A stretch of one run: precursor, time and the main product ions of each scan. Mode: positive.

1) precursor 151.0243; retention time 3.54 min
* 151.025 [100]
* 95.086 [53]
* 123.081 [46]
* 81.071 [36]
* 95.050 [36]
* 67.055 [29]
* 93.071 [29]
* 133.065 [26]
* 107.085 [26]
* 109.065 [25]

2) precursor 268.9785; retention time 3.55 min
* 268.978 [100]
* 224.189 [4]
* 54.972 [4]
* 58.066 [3]

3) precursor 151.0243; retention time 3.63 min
* 151.025 [100]
* 81.071 [49]
* 109.065 [46]
* 105.070 [43]
* 123.081 [36]
* 67.055 [34]
* 75.044 [29]
* 75.027 [27]
* 117.967 [25]
* 95.086 [23]

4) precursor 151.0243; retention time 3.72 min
* 151.024 [100]
* 95.086 [46]
* 81.070 [42]
* 109.066 [42]
* 105.070 [37]
* 95.050 [35]
* 123.081 [35]
* 128.020 [34]
* 107.086 [33]
* 93.070 [32]

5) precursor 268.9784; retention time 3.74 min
* 268.978 [100]
* 224.196 [5]
* 70.484 [4]
* 108.457 [4]
* 57.963 [3]
* 62.464 [3]
* 94.240 [3]

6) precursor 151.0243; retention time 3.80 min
* 151.024 [100]
* 95.086 [72]
* 81.070 [47]
* 123.081 [45]
* 109.102 [45]
* 109.065 [44]
* 105.070 [40]
* 107.086 [29]
* 95.050 [24]
* 117.967 [23]

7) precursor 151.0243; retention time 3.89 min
* 151.025 [100]
* 123.081 [56]
* 109.065 [50]
* 81.070 [48]
* 105.071 [38]
* 95.086 [38]
* 107.086 [30]
* 95.050 [24]

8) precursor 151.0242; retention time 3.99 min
* 151.024 [100]
* 95.086 [59]
* 123.081 [57]
* 109.065 [50]
* 95.050 [50]
* 81.070 [42]
* 128.020 [34]
* 105.070 [33]
* 67.055 [29]
* 93.037 [26]

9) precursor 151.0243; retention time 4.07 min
* 151.024 [100]
* 105.070 [44]
* 95.086 [43]
* 109.065 [36]
* 123.080 [35]
* 109.101 [32]
* 67.055 [31]
* 81.070 [29]
* 117.967 [28]

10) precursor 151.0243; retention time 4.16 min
* 151.025 [100]
* 109.065 [69]
* 123.081 [57]
* 95.086 [41]
* 128.019 [35]
* 117.967 [33]
* 81.070 [28]
* 70.976 [25]

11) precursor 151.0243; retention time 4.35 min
* 151.025 [100]
* 109.065 [67]
* 109.101 [65]
* 81.070 [61]
* 95.086 [44]
* 105.070 [39]
* 133.102 [38]
* 67.055 [32]
* 123.081 [30]
* 75.045 [22]

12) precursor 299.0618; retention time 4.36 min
* 299.062 [100]
* 283.030 [24]
* 285.028 [9]
* 91.058 [9]
* 281.052 [9]
* 197.140 [7]
* 182.908 [7]
* 124.069 [6]
* 74.980 [6]
* 118.914 [6]

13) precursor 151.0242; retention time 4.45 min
* 151.024 [100]
* 109.101 [43]
* 95.086 [42]
* 109.065 [40]
* 81.070 [33]
* 123.081 [28]
* 107.085 [23]
* 95.050 [23]
* 92.043 [20]
* 117.918 [19]

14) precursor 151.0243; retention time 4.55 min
* 151.024 [100]
* 95.086 [73]
* 123.080 [60]
* 109.065 [54]
* 105.070 [44]
* 81.070 [43]
* 109.102 [27]
* 128.139 [27]
* 63.078 [23]
* 76.988 [22]

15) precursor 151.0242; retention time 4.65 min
* 151.024 [100]
* 109.065 [72]
* 95.086 [72]
* 93.070 [59]
* 105.070 [46]
* 107.086 [43]
* 81.070 [42]
* 117.966 [40]
* 123.080 [33]

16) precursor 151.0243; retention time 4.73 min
* 151.024 [100]
* 109.065 [88]
* 105.070 [63]
* 109.102 [63]
* 81.070 [59]
* 95.086 [58]
* 123.080 [58]
* 133.101 [45]
* 107.086 [42]
* 79.055 [34]

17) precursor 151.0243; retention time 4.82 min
* 151.024 [100]
* 81.070 [76]
* 109.101 [65]
* 109.065 [53]
* 95.086 [45]
* 123.081 [41]
* 95.049 [40]
* 123.117 [38]
* 107.086 [36]
* 75.044 [32]

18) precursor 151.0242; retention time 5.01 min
* 151.024 [100]
* 95.086 [70]
* 109.065 [70]
* 81.070 [63]
* 95.050 [53]
* 133.102 [42]
* 107.086 [37]
* 128.019 [37]
* 123.081 [35]
* 82.015 [29]

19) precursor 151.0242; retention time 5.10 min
* 151.024 [100]
* 81.070 [83]
* 109.065 [79]
* 105.070 [66]
* 95.086 [64]
* 79.055 [61]
* 123.080 [58]
* 123.117 [51]
* 67.055 [46]
* 95.049 [43]

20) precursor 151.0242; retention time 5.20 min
* 151.025 [100]
* 95.086 [70]
* 81.070 [54]
* 109.065 [53]
* 95.050 [50]
* 123.117 [43]
* 109.101 [41]
* 107.086 [37]
* 123.081 [36]
* 67.055 [33]

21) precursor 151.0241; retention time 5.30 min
* 151.024 [100]
* 81.071 [76]
* 109.065 [62]
* 123.081 [59]
* 95.086 [57]
* 109.102 [49]
* 128.020 [46]
* 123.118 [46]
* 105.070 [39]
* 133.102 [34]

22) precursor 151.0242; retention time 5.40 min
* 151.024 [100]
* 95.086 [32]
* 109.065 [32]
* 81.070 [26]
* 105.070 [21]
* 123.081 [17]
* 128.020 [16]
* 93.037 [15]
* 73.047 [15]
* 123.116 [15]

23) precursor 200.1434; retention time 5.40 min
* 200.143 [100]
* 194.943 [48]
* 74.097 [10]
* 75.100 [6]
* 171.104 [4]
* 174.022 [3]
* 101.079 [3]
* 128.950 [2]
* 177.934 [2]
* 71.993 [2]

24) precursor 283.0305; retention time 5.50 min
* 268.978 [100]
* 266.998 [14]
* 113.852 [2]

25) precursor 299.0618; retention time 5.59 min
* 299.061 [100]
* 240.089 [82]
* 253.097 [24]
* 283.030 [21]
* 227.081 [16]
* 212.094 [13]
* 285.029 [11]
* 67.055 [9]
* 281.093 [8]
* 165.906 [7]

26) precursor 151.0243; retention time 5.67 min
* 151.024 [100]
* 81.070 [98]
* 109.065 [89]
* 105.070 [78]
* 95.086 [74]
* 123.080 [67]
* 107.086 [54]
* 128.019 [51]
* 123.117 [50]
* 93.070 [47]

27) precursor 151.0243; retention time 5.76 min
* 151.024 [100]
* 95.086 [96]
* 109.065 [81]
* 81.070 [63]
* 123.081 [60]
* 93.070 [44]
* 107.086 [41]
* 105.070 [38]
* 67.055 [36]
* 128.019 [31]

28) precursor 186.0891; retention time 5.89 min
* 186.089 [100]
* 181.029 [28]
* 130.123 [28]
* 57.071 [24]
* 153.034 [18]
* 70.066 [16]
* 82.042 [11]

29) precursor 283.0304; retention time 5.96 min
* 268.978 [100]
* 266.998 [13]
* 209.081 [4]
* 193.030 [2]

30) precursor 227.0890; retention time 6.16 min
* 227.089 [100]
* 86.097 [9]
* 90.977 [7]
* 69.070 [7]
* 224.213 [7]

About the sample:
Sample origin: Stanieria cyanosphaera SAG 33.87
Instrument: Q Exactive HF
Study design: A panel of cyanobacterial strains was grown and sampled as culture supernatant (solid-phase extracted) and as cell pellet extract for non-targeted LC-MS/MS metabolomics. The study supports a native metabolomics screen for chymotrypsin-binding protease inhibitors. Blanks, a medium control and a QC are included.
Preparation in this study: Supernatant SPE or methanol-water (4:1) cell pellet extraction; Kinetex C18 micro-flow column, positive ESI, data-dependent MS/MS on Q Exactive HF.
Material: culture supernatant (SPE)
Extract: solid-phase extraction of supernatant
Method: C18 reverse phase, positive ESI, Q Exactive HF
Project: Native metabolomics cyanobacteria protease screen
